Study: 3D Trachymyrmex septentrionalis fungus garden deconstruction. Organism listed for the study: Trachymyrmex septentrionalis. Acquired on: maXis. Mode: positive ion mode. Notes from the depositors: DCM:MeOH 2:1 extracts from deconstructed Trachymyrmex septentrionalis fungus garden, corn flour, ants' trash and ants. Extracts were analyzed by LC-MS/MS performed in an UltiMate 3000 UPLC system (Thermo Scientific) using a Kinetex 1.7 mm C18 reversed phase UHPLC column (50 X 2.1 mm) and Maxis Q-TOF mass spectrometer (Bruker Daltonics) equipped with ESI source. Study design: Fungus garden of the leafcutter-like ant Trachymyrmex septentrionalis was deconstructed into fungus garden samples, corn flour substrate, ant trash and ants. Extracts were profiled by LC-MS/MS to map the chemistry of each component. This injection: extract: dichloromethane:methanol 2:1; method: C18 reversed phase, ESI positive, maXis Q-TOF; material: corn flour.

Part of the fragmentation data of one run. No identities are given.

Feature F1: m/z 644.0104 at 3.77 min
strong (>30%): 644.010 602.019
medium (5-30%): 637.982 622.012 603.029 582.002 542.014 538.005 475.991 455.985 395.964 269.938 243.137 198.153

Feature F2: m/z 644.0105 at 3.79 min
strong (>30%): 644.019 602.024
medium (5-30%): 639.969 637.988 603.029 582.008 543.029 540.013 538.005 518.005 478.000 311.949 243.146 207.066

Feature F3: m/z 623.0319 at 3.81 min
strong (>30%): 623.032 558.016 540.006 477.990
medium (5-30%): 541.009 475.993 457.984 455.986 415.972 413.978 393.970 351.960 331.953 289.944

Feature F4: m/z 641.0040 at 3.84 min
strong (>30%): 602.023
medium (5-30%): 640.997 637.978 622.031 603.029 601.968 582.013 542.003 518.003 383.263 356.932 325.021 298.192 207.059

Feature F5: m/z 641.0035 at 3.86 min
strong (>30%): 602.025
medium (5-30%): 641.002 603.018 582.013 539.994 518.012
weak (<5%): 638.007 622.031 583.059 508.910 368.973 299.057 265.922 250.945

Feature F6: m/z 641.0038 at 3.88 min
strong (>30%): 602.024
medium (5-30%): 641.005 622.026 603.030 582.019 540.004 538.000 455.993
weak (<5%): 601.961 601.909 394.989 356.150 217.131 184.074

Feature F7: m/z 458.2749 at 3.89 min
strong (>30%): 258.171
medium (5-30%): 458.279 284.182 259.174 202.111 201.112 145.054 123.116 101.025 99.048
weak (<5%): 218.141 177.060 124.119 95.085

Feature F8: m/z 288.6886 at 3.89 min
strong (>30%): 202.107 145.048 102.093
medium (5-30%): 284.182 245.155 234.150 228.127 203.112 165.018 162.076 161.009 132.080 124.121 123.117

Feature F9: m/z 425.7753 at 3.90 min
strong (>30%): 285.183 202.108
medium (5-30%): 385.239 332.213 324.223 284.192 261.079 245.145 216.125 203.116 177.057 145.054 123.118 102.094

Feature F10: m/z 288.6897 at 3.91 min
strong (>30%): 202.107 145.050 102.094
medium (5-30%): 284.181 228.117 227.139 216.124 212.990 203.112 184.099 170.086 152.934 128.109 123.118

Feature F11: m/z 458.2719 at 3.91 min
strong (>30%): 202.108
medium (5-30%): 458.275 268.094 259.167 258.175 203.116 177.051 145.051
weak (<5%): 249.075 228.123 203.075 192.983 158.092 99.044

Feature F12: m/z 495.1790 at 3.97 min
strong (>30%): 130.067
medium (5-30%): 465.356 385.269 383.201 344.134 326.959 291.820 286.191 246.140 216.121 202.106 131.066 123.119 118.988

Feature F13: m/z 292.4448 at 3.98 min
strong (>30%): 202.108
medium (5-30%): 284.180 258.172 245.145 228.127 227.140 217.125 216.126 203.108 159.067 145.051 123.116 121.104 102.093

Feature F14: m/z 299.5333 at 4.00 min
strong (>30%): 202.109
medium (5-30%): 246.129 245.147 240.091 227.140 216.123 204.118 203.108 159.068 145.052 123.115 120.059 116.107 95.089

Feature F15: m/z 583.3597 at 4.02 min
strong (>30%): 369.240 216.124
medium (5-30%): 583.364 451.315 395.253 370.247 242.137 217.124 202.109 168.138 159.067 123.117
weak (<5%): 286.165 124.121

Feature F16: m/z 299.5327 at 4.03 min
strong (>30%): 202.108 145.051 123.119
medium (5-30%): 284.191 245.150 227.141 216.127 203.108 159.069 140.144 121.099 120.056 116.106 102.094

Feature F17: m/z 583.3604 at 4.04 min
strong (>30%): 369.239 216.124
medium (5-30%): 583.357 558.013 286.992 286.161 217.124 207.065 202.107 177.097 168.134 159.064 128.103 124.124

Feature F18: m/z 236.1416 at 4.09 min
strong (>30%): 142.124 136.053
medium (5-30%): 143.125 138.050 137.059
weak (<5%): 144.123 124.113 96.023

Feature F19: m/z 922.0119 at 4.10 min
strong (>30%): 922.009
medium (5-30%): 919.059 801.208 747.182 726.906 718.669 711.067 427.255 372.926 334.097 249.092 212.143 192.067 171.078

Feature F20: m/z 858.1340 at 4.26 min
strong (>30%): 239.087 237.110
medium (5-30%): 644.009 622.036 605.194 372.946 353.219 343.017 272.056 238.106 211.109 207.061 170.967 127.031

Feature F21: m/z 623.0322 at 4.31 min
strong (>30%): 623.033 558.017 540.006 477.989
medium (5-30%): 541.009 475.994 457.987 455.987 415.973 413.977 393.970 351.961 331.954 289.944

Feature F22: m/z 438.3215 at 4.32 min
strong (>30%): 438.323 338.234 298.201
medium (5-30%): 339.242 299.204 195.136
weak (<5%): 324.224 292.219 269.939 255.134 203.060 202.112 140.068 125.094

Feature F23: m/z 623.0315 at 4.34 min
strong (>30%): 623.032 558.016 540.005 477.990
medium (5-30%): 541.007 475.994 457.982 455.988 415.971 413.977 393.970 351.960 331.953 289.944

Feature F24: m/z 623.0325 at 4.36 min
strong (>30%): 623.032 558.016 540.006 477.990
medium (5-30%): 541.009 478.988 475.993 457.985 455.987 415.973 413.977 393.970 351.961 331.954

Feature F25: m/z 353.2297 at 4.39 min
strong (>30%): 353.230
medium (5-30%): 202.106 145.049 123.118
weak (<5%): 351.218 335.232 324.221 311.941 294.236 282.847 256.091 248.094 228.128 101.026

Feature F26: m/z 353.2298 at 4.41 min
strong (>30%): 353.228 202.108
medium (5-30%): 351.201 288.118 287.123 247.089 245.075 235.131 145.048 124.129 123.119 102.092
weak (<5%): 249.954 245.941

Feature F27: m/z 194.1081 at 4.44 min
strong (>30%): 192.139 119.050
medium (5-30%): 136.054 135.045 135.030 120.055 95.021
weak (<5%): 189.046 154.094 126.092 116.973 109.067 107.084 105.058

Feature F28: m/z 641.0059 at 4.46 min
strong (>30%): 602.024
medium (5-30%): 641.001 604.033 603.018 582.020 540.012 526.755 518.012 435.990 370.207 330.939 298.197 226.179 140.095

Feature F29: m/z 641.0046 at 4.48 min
strong (>30%): 641.005 603.032 602.022
medium (5-30%): 619.961 602.082 575.271 538.025 537.125 432.228 375.202 337.169 332.960 257.086 180.016

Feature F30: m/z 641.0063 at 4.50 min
strong (>30%): 602.023
medium (5-30%): 622.039 603.020 582.014 538.005 518.004
weak (<5%): 601.957 600.959 528.319 352.942 318.045 309.177 207.067 123.114
